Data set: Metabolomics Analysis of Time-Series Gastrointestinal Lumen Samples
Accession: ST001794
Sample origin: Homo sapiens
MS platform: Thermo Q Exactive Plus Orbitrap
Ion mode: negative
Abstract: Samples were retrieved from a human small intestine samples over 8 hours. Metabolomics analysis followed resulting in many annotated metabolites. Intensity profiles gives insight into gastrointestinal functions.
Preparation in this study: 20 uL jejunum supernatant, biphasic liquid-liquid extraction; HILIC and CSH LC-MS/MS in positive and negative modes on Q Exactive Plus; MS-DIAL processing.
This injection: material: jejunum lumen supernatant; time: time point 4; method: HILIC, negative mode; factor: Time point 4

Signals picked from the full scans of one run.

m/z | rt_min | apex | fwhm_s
167.835 | 3.01 | 5.5e5 | 5
134.893 | 3.01 | 3.3e5 | 11
160.934 | 3.01 | 3.2e5 | 36
171.830 | 3.01 | 3.1e5 | 90
225.076 | 3.01 | 1.7e5 | 8
221.902 | 3.01 | 1.4e5 | 39
159.938 | 3.02 | 8.6e4 | 24
65.013 | 3.02 | 2.8e5 | 9
116.919 | 3.03 | 1.7e5 | 18
124.986 | 3.03 | 2.1e5 | 2
112.984 | 3.04 | 4.3e5 | 1
186.039 | 3.04 | 2.7e5 | 5
241.118 | 3.04 | 8.3e4 | 6
568.293 | 3.05 | 2.6e5 | 9
65.013 | 3.05 | 2.3e5 | 1
132.866 | 3.05 | 5.9e5 | 1
112.984 | 3.06 | 4.3e5 | 1
101.932 | 3.06 | 3.5e5 | 15
132.866 | 3.07 | 5.5e5 | 2
167.835 | 3.07 | 4.7e5 | 9
133.990 | 3.07 | 2.2e5 | 7
65.013 | 3.08 | 1.9e5 | 1
124.039 | 3.10 | 3.5e5 | 3
65.013 | 3.10 | 3.0e5 | 2
65.013 | 3.12 | 1.9e5 | 1
169.049 | 3.13 | 8.5e4 | 7
207.086 | 3.13 | 3.6e5 | 9
147.028 | 3.14 | 2.5e5 | 2
253.092 | 3.14 | 3.0e5 | 6
243.063 | 3.14 | 1.7e5 | 6
225.060 | 3.14 | 1.1e5 | 5
103.038 | 3.15 | 2.8e5 | 4
65.013 | 3.15 | 1.8e5 | 1
193.034 | 3.15 | 8.5e4 | 9
147.028 | 3.15 | 2.4e5 | 3
84.007 | 3.15 | 1.4e5 | 1
84.007 | 3.17 | 1.8e5 | 5
65.013 | 3.19 | 2.3e5 | 5
132.866 | 3.20 | 5.4e5 | 1
116.927 | 3.20 | 4.3e5 | 8
257.042 | 3.20 | 9.6e4 | 12
132.866 | 3.21 | 5.2e5 | 6
115.038 | 3.21 | 1.2e5 | 13
116.919 | 3.21 | 1.6e5 | 3
103.038 | 3.23 | 2.6e5 | 32
311.113 | 3.23 | 1.0e5 | 6
230.996 | 3.26 | 2.5e5 | 6
183.065 | 3.27 | 9.9e4 | 6
65.013 | 3.29 | 2.2e5 | 5
116.927 | 3.29 | 4.4e5 | 10
264.087 | 3.29 | 2.9e5 | 10
147.028 | 3.29 | 2.4e5 | 5
84.007 | 3.29 | 1.7e5 | 6
134.893 | 3.29 | 1.7e5 | 7
471.241 | 3.29 | 1.4e5 | 7
113.023 | 3.29 | 1.1e5 | 15
377.180 | 3.29 | 1.0e5 | 7
111.007 | 3.29 | 9.8e4 | 5
92.926 | 3.29 | 9.0e4 | 22
223.045 | 3.30 | 3.3e5 | 6
129.018 | 3.30 | 2.6e5 | 7
112.984 | 3.30 | 3.9e5 | 1
75.007 | 3.30 | 9.3e4 | 21
132.866 | 3.31 | 5.0e5 | 1
101.932 | 3.31 | 3.3e5 | 1
111.007 | 3.31 | 9.0e4 | 5
132.866 | 3.32 | 5.4e5 | 5
101.932 | 3.32 | 3.3e5 | 1
194.044 | 3.32 | 9.7e4 | 8
65.013 | 3.33 | 2.1e5 | 2
153.040 | 3.33 | 1.6e5 | 2
113.023 | 3.34 | 1.1e5 | 2
233.065 | 3.34 | 8.4e4 | 9
153.040 | 3.36 | 2.0e5 | 1
112.984 | 3.37 | 4.0e5 | 1
116.919 | 3.37 | 1.5e5 | 3
165.040 | 3.37 | 5.9e5 | 9
153.040 | 3.37 | 2.2e5 | 4
240.138 | 3.37 | 1.9e5 | 6
126.903 | 3.40 | 1.3e5 | 2
89.023 | 3.40 | 4.7e5 | 14
132.866 | 3.43 | 5.0e5 | 2
152.034 | 3.43 | 1.9e5 | 6
126.903 | 3.43 | 1.4e5 | 3
159.028 | 3.44 | 1.3e5 | 9
215.055 | 3.44 | 1.1e5 | 9
65.013 | 3.45 | 2.4e5 | 6
281.006 | 3.47 | 1.0e5 | 8
84.007 | 3.47 | 2.1e5 | 12
273.124 | 3.47 | 9.2e4 | 9
143.033 | 3.47 | 8.3e4 | 12
132.866 | 3.49 | 5.3e5 | 4
167.835 | 3.49 | 4.4e5 | 32
101.932 | 3.50 | 3.5e5 | 13
65.013 | 3.50 | 2.4e5 | 3
317.113 | 3.50 | 3.2e5 | 10
134.893 | 3.50 | 2.0e5 | 10
116.927 | 3.52 | 4.5e5 | 4
309.082 | 3.52 | 6.2e5 | 5
132.866 | 3.52 | 5.0e5 | 2
299.053 | 3.52 | 2.1e5 | 5
315.065 | 3.52 | 1.0e5 | 6
239.076 | 3.52 | 9.0e4 | 5
141.018 | 3.53 | 2.3e5 | 6
324.101 | 3.53 | 1.4e5 | 6
116.927 | 3.53 | 4.5e5 | 7
65.013 | 3.53 | 2.3e5 | 5
113.023 | 3.53 | 1.3e5 | 13
313.069 | 3.55 | 3.7e5 | 6
347.053 | 3.55 | 8.3e4 | 51
218.102 | 3.56 | 6.0e5 | 6
515.303 | 3.56 | 2.7e5 | 13
126.903 | 3.56 | 1.4e5 | 5
87.007 | 3.56 | 1.1e5 | 12
134.893 | 3.57 | 1.2e5 | 1
116.024 | 3.57 | 1.2e5 | 5
84.007 | 3.58 | 2.1e5 | 4
65.013 | 3.60 | 2.2e5 | 1
101.023 | 3.60 | 1.1e5 | 5
132.866 | 3.61 | 4.3e5 | 4
116.919 | 3.61 | 1.7e5 | 14
99.924 | 3.62 | 8.8e4 | 11
257.066 | 3.62 | 8.4e4 | 10
184.984 | 3.62 | 2.4e5 | 12
65.013 | 3.63 | 1.9e5 | 1
112.986 | 3.64 | 1.4e5 | 14
243.134 | 3.64 | 9.0e4 | 8
65.013 | 3.65 | 2.4e5 | 2
173.080 | 3.65 | 2.3e5 | 6
116.024 | 3.65 | 1.0e5 | 8
84.007 | 3.67 | 1.8e5 | 4
116.919 | 3.67 | 1.6e5 | 6
465.320 | 3.67 | 9.8e4 | 9
132.866 | 3.68 | 3.9e5 | 3
65.013 | 3.68 | 2.6e5 | 2
101.932 | 3.69 | 3.1e5 | 6
65.013 | 3.71 | 1.9e5 | 1
87.007 | 3.72 | 1.0e5 | 2
132.866 | 3.72 | 4.0e5 | 3
65.013 | 3.73 | 2.2e5 | 1
116.927 | 3.73 | 3.9e5 | 9
253.092 | 3.73 | 2.6e5 | 5
207.086 | 3.73 | 1.3e5 | 5
101.932 | 3.74 | 3.0e5 | 3
197.044 | 3.74 | 1.3e5 | 8
311.076 | 3.74 | 1.2e5 | 43
84.007 | 3.74 | 1.7e5 | 2
133.049 | 3.75 | 3.5e5 | 1
137.034 | 3.76 | 1.2e5 | 8
87.007 | 3.76 | 1.0e5 | 3
65.013 | 3.77 | 2.6e5 | 3
132.866 | 3.78 | 3.8e5 | 5
153.867 | 3.78 | 1.1e5 | 78
113.023 | 3.78 | 9.9e4 | 5
101.932 | 3.79 | 3.2e5 | 3
65.013 | 3.80 | 2.4e5 | 2
116.927 | 3.81 | 3.6e5 | 1
98.938 | 3.81 | 1.2e5 | 1
189.018 | 3.81 | 8.8e4 | 20
89.023 | 3.82 | 4.9e5 | 26
116.919 | 3.82 | 1.6e5 | 3
116.927 | 3.82 | 3.6e5 | 1
482.266 | 3.83 | 2.3e5 | 19
98.938 | 3.83 | 1.1e5 | 2
509.285 | 3.83 | 1.1e5 | 16
514.277 | 3.83 | 8.5e4 | 18
101.932 | 3.83 | 3.1e5 | 2
87.007 | 3.85 | 1.0e5 | 5
84.007 | 3.85 | 1.4e5 | 1
132.866 | 3.85 | 3.5e5 | 2
65.013 | 3.86 | 2.0e5 | 3
116.919 | 3.87 | 1.7e5 | 2
132.866 | 3.88 | 3.9e5 | 1
87.007 | 3.88 | 9.9e4 | 2
245.066 | 3.89 | 1.4e5 | 6
103.038 | 3.89 | 1.2e5 | 2
65.013 | 3.89 | 2.3e5 | 3
132.866 | 3.89 | 3.9e5 | 2
167.835 | 3.90 | 3.5e5 | 12
87.007 | 3.90 | 1.1e5 | 3
101.932 | 3.91 | 3.2e5 | 3
225.087 | 3.92 | 6.4e5 | 6
98.938 | 3.92 | 1.4e5 | 5
116.919 | 3.93 | 1.7e5 | 2
84.007 | 3.93 | 1.5e5 | 1
84.007 | 3.94 | 2.0e5 | 6
236.055 | 3.94 | 1.7e5 | 9
116.024 | 3.94 | 1.2e5 | 20
103.038 | 3.94 | 1.0e5 | 3
167.835 | 3.95 | 3.8e5 | 7
98.938 | 3.96 | 1.5e5 | 2
75.007 | 3.96 | 8.5e4 | 15
65.013 | 3.97 | 2.2e5 | 5
113.023 | 3.97 | 1.3e5 | 12
140.009 | 3.98 | 1.4e5 | 7
116.919 | 3.98 | 1.8e5 | 3
169.032 | 3.98 | 9.7e4 | 7
116.927 | 3.98 | 4.5e5 | 10
132.866 | 3.98 | 4.3e5 | 5
126.903 | 3.98 | 1.5e5 | 7
